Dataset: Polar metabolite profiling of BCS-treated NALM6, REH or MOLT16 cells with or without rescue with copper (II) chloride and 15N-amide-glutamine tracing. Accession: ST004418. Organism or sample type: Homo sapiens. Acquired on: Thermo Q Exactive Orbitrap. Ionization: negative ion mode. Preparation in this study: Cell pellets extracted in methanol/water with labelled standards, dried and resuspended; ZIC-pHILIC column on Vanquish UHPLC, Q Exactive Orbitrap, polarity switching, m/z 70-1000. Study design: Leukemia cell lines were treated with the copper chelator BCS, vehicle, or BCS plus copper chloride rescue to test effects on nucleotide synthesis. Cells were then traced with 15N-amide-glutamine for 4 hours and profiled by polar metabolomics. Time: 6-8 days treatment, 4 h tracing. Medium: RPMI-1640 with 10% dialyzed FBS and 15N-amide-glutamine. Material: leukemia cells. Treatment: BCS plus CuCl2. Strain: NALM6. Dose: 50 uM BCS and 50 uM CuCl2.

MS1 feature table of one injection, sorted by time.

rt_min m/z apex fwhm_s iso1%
5.66 260.095 1.4e6 10 -
5.66 236.969 1.1e6 13 -
5.68 259.095 1.8e6 6 -
5.68 201.997 1.6e6 9 -
5.70 302.015 1.1e6 9 -
5.71 218.991 1.4e6 10 -
5.71 259.867 1.3e6 8 -
5.71 286.972 1.1e6 10 -
5.73 258.970 1.9e6 6 -
5.73 139.031 1.8e6 6 -
5.73 306.845 1.7e6 15 -
5.73 394.893 1.1e6 6 -
5.76 189.980 2.2e6 13 -
5.76 140.992 1.9e6 10 -
5.76 307.131 1.1e6 8 -
5.78 255.235 1.0e6 86 -
5.81 198.015 2.4e6 60 -
5.81 776.960 2.2e6 4 -
5.81 758.965 2.1e6 6 -
5.81 258.024 1.5e6 5 -
5.81 382.982 1.1e6 12 -
5.81 258.012 1.1e6 3 -
5.81 394.915 9.2e5 7 -
5.83 246.006 1.4e6 16 -
5.83 140.052 9.2e5 6 -
5.83 258.029 6.1e5 13 -
5.85 228.009 9.7e5 3 -
5.85 263.972 8.4e5 4 -
5.85 399.959 4.8e5 6 -
5.87 594.979 2.0e6 4 -
5.88 259.094 8.2e5 9 -
5.88 307.127 8.2e5 9 -
5.88 306.841 6.6e5 10 -
5.90 183.989 2.2e6 15 -
5.90 139.999 1.5e6 22 -
5.90 395.015 1.4e6 9 -
5.90 168.047 1.3e6 15 -
5.90 199.992 1.3e6 13 -
5.90 394.908 1.1e6 9 -
5.90 122.009 8.5e5 7 -
5.90 307.129 8.1e5 4 -
5.95 368.010 1.0e6 16 -
5.95 154.997 1.3e6 9 -
5.95 277.990 1.3e6 4 -
5.95 138.970 1.2e6 12 -
5.95 229.999 1.1e6 4 -
5.95 189.980 9.6e5 6 -
5.97 365.997 5.9e5 5 -
5.98 394.764 2.1e6 12 -
5.98 257.935 9.9e5 6 -
5.98 259.966 8.4e5 7 -
5.98 85.030 7.0e5 6 -
5.98 259.964 6.4e5 4 -
5.98 260.091 6.3e5 3 -
5.99 258.095 2.4e6 7 -
6.00 94.996 1.6e6 9 -
6.00 394.916 8.5e5 9 -
6.00 378.970 7.9e5 16 -
6.00 259.875 4.3e5 4 -
6.00 283.264 2.9e5 4 -
6.02 369.002 6.0e5 10 -
6.02 206.991 1.3e6 10 -
6.02 257.943 7.3e5 6 -
6.02 233.977 6.1e5 9 -
6.04 594.979 2.2e6 4 -
6.04 587.995 8.3e5 5 -
6.04 396.934 6.0e5 13 -
6.07 258.186 3.2e5 7 -
6.07 416.948 2.4e6 3 -
6.07 232.987 2.2e6 3 -
6.07 153.990 2.2e6 12 -
6.07 261.975 2.2e6 13 -
6.07 205.975 2.1e6 6 -
6.07 307.004 1.7e6 15 -
6.07 87.997 1.6e6 7 -
6.07 230.010 1.5e6 4 -
6.07 139.025 1.4e6 19 -
6.07 261.990 1.2e6 7 -
6.07 154.998 1.0e6 7 -
6.07 138.943 1.0e6 7 -
6.07 175.487 9.6e5 19 -
6.07 176.985 9.1e5 9 -
6.07 286.972 8.4e5 4 -
6.07 260.095 8.3e5 3 -
6.07 257.952 7.6e5 3 -
6.07 141.986 7.3e5 12 -
6.07 233.987 7.2e5 3 -
6.07 82.996 7.0e5 7 -
6.07 259.095 6.8e5 4 -
6.07 154.049 6.7e5 9 -
6.07 230.996 6.1e5 8 -
6.09 283.265 5.0e5 9 -
6.10 286.920 5.4e5 10 -
6.10 378.970 4.8e5 7 -
6.12 310.978 4.7e5 6 -
6.12 260.090 4.0e5 4 -
6.12 302.015 3.2e5 6 -
6.15 183.989 1.1e6 16 -
6.15 258.025 8.0e5 6 -
6.17 594.979 1.5e6 4 -
6.17 776.960 1.4e6 6 -
6.17 306.967 1.3e6 10 -
6.17 347.026 8.8e5 5 -
6.20 106.997 1.5e6 9 -
6.20 88.988 9.7e5 15 -
6.20 199.992 5.0e5 6 -
6.20 395.045 4.9e5 10 -
6.20 230.010 4.3e5 3 -
6.22 258.012 8.6e5 3 -
6.22 152.986 7.5e5 7 -
6.22 395.995 7.3e5 22 -
6.22 243.991 4.7e5 12 -
6.22 366.988 3.2e5 6 -
6.24 85.030 2.2e6 22 -
6.24 390.038 8.7e5 4 -
6.24 394.916 8.4e5 7 -
6.24 206.991 8.1e5 7 -
6.24 71.014 7.2e5 10 -
6.24 337.013 6.6e5 21 -
6.24 76.748 3.7e5 9 -
6.26 242.177 4.5e5 10 -
6.27 258.095 1.6e6 5 -
6.27 395.179 1.5e6 4 -
6.27 135.032 1.4e6 61 -
6.27 277.990 8.5e5 6 -
6.27 307.004 7.3e5 19 -
6.27 378.970 6.1e5 4 -
6.27 395.015 5.6e5 12 -
6.27 428.933 3.5e5 4 -
6.27 307.132 3.4e5 4 -
6.27 277.983 2.5e5 6 -
6.29 188.985 6.3e5 9 -
6.29 154.997 6.2e5 7 -
6.29 123.010 5.1e5 12 -
6.29 153.947 3.8e5 10 -
6.29 258.874 2.6e5 6 -
6.32 154.986 2.2e6 12 -
6.32 394.758 1.9e6 6 20
6.32 102.020 1.5e6 21 -
6.32 123.996 1.0e6 9 -
6.32 87.997 9.9e5 7 -
6.32 154.059 7.0e5 18 -
6.32 257.952 5.4e5 6 -
6.32 88.107 4.8e5 6 -
6.32 140.992 4.4e5 6 -
6.32 261.989 4.3e5 5 -
6.32 258.016 4.0e5 4 -
6.32 382.966 3.4e5 9 -
6.34 260.003 1.3e5 6 -
6.34 427.940 3.8e5 18 -
6.34 321.001 2.3e5 3 -
6.34 259.873 2.0e5 9 -
6.34 333.019 1.7e5 6 -
6.36 352.016 4.4e5 9 -
6.37 145.016 2.1e6 32 -
6.37 258.091 1.6e6 4 -
6.37 83.014 1.1e6 16 -
6.37 213.983 7.1e5 15 -
6.37 130.016 4.9e5 6 -
6.37 293.176 4.2e5 3 -
6.37 200.014 3.8e5 6 -
6.39 394.752 1.6e6 6 -
6.39 395.172 1.6e6 6 -
6.39 257.870 1.1e6 6 -
6.39 593.982 4.3e5 11 -
6.39 294.994 3.5e5 4 -
6.39 307.126 3.2e5 13 -
6.39 364.052 3.0e5 6 -
6.39 247.978 1.8e5 7 -
6.41 594.979 1.3e6 7 -
6.41 625.950 4.6e5 6 -
6.41 408.047 2.1e5 16 -
6.41 261.975 5.2e5 7 -
6.41 123.988 3.3e5 6 -
6.41 291.975 3.0e5 6 -
6.43 392.038 3.5e5 6 -
6.43 394.885 3.0e5 5 -
6.43 288.918 1.4e5 4 -
6.44 257.873 1.1e6 9 -
6.44 258.096 7.6e5 6 -
6.44 258.008 6.5e5 4 -
6.44 395.015 6.3e5 9 -
6.44 83.025 6.0e5 99 -
6.44 199.992 5.3e5 6 -
6.44 122.026 4.3e5 6 -
6.44 156.014 3.8e5 6 -
6.44 115.005 3.7e5 6 -
6.44 259.970 3.6e5 6 -
6.44 394.908 3.3e5 5 -
6.44 214.996 3.3e5 6 -
6.46 71.014 5.5e5 21 -
6.46 106.042 5.1e5 6 -
6.46 167.989 4.3e5 16 -
6.46 137.106 4.2e5 18 -
6.49 812.921 2.3e6 50 35
6.49 336.021 1.0e6 43 -
6.49 395.166 8.1e5 6 -
6.49 126.988 5.1e5 56 -
6.49 263.973 1.8e5 4 -
6.51 157.125 6.5e5 123 -
